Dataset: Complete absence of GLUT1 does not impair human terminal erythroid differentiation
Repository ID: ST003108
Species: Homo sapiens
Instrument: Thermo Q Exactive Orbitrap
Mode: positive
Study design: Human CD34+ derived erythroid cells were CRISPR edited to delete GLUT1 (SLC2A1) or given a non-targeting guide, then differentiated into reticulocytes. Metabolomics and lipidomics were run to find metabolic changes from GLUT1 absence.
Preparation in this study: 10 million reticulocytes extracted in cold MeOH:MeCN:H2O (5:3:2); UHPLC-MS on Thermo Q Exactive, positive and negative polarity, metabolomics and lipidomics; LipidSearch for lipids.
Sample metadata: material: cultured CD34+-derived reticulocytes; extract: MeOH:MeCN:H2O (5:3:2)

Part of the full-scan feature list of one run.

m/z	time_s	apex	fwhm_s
232.980	260	1.5e4	19
192.979	260	1.3e4	3
114.948	260	1.2e4	8
110.072	261	1.6e4	9
78.501	261	4.8e4	3
97.010	262	1.9e4	15
156.982	262	1.3e4	35
204.086	262	1.2e4	2
149.953	263	1.6e4	13
206.067	264	1.3e4	6
109.065	264	1.1e4	5
241.216	265	1.2e4	4
83.039	265	1.2e4	6
126.103	265	3.0e4	17
301.141	265	1.3e4	13
303.883	265	1.0e4	21
136.076	266	1.2e4	3
131.967	266	1.0e4	18
91.009	268	1.3e4	5
140.985	268	8.9e3	15
103.087	268	1.4e4	20
151.941	268	9.7e3	6
429.088	268	9.4e3	2
703.213	268	8.8e3	4
112.051	269	9.1e3	3
111.044	269	1.0e4	3
201.972	269	9.2e3	4
89.072	269	8.3e3	4
154.097	269	8.2e3	5
120.056	270	9.6e3	5
112.064	270	9.3e3	3
91.051	272	9.1e3	6
137.082	272	1.5e4	16
129.954	272	9.8e3	19
71.530	272	8.6e3	9
113.035	272	8.3e3	5
226.052	272	7.8e3	5
187.924	273	8.2e3	4
187.134	273	7.5e3	6
115.964	274	1.8e5	7
215.912	274	9.8e3	16
211.931	274	8.3e3	7
119.975	274	1.1e4	10
116.952	274	8.0e3	4
97.010	275	1.5e4	17
91.057	275	9.1e3	9
166.943	276	7.9e3	6
79.520	276	1.0e4	7
372.545	277	1.5e4	21
141.127	277	1.1e4	2
197.154	277	9.8e3	4
146.081	277	8.3e3	6
91.051	277	1.2e4	22
101.024	277	9.4e3	11
115.038	277	9.2e3	6
110.105	277	8.4e3	4
369.351	278	8.7e3	11
156.975	279	9.8e3	3
213.160	279	7.6e3	13
526.953	280	8.2e3	4
192.979	280	1.2e4	18
85.085	280	1.1e4	24
137.060	280	1.1e4	10
130.017	280	1.0e4	18
88.113	280	1.0e4	7
132.931	280	1.0e4	16
187.960	280	8.4e3	8
179.107	280	8.1e3	6
135.081	281	1.1e4	4
280.162	281	9.7e3	16
226.955	281	9.0e3	5
229.180	281	8.5e3	5
184.969	281	8.2e3	11
117.091	282	1.1e4	17
91.058	282	1.1e4	10
229.216	282	9.4e3	9
269.211	282	8.5e3	10
213.185	283	9.0e3	21
115.039	283	8.5e3	8
84.090	283	7.2e3	4
73.029	284	9.9e3	7
120.056	284	8.2e3	9
115.964	284	1.1e5	4
90.009	284	2.1e4	2
145.122	284	1.1e4	25
90.977	285	8.3e3	6
163.075	285	8.7e3	18
129.053	286	9.6e3	9
122.060	286	8.0e3	5
156.975	287	1.1e4	10
70.074	287	9.4e3	22
113.035	287	9.9e3	10
126.066	288	9.3e3	7
135.926	288	8.4e3	4
100.059	289	9.2e3	9
97.010	291	1.2e4	8
129.959	291	8.4e3	4
146.081	291	7.9e3	4
115.039	291	7.8e3	4
179.107	291	6.7e3	4
226.955	292	8.5e3	5
229.180	292	7.8e3	7
201.972	292	7.5e3	8
759.222	292	7.2e3	3
313.273	292	9.1e3	4
129.139	292	7.7e3	7
187.134	293	8.4e3	6
85.946	293	8.8e3	6
112.040	293	7.2e3	5
141.127	295	1.1e4	6
156.982	295	1.1e4	3
611.185	296	7.3e3	6
313.273	297	8.0e3	3
596.136	299	7.7e3	4
152.071	299	7.9e3	2
464.130	299	7.9e3	4
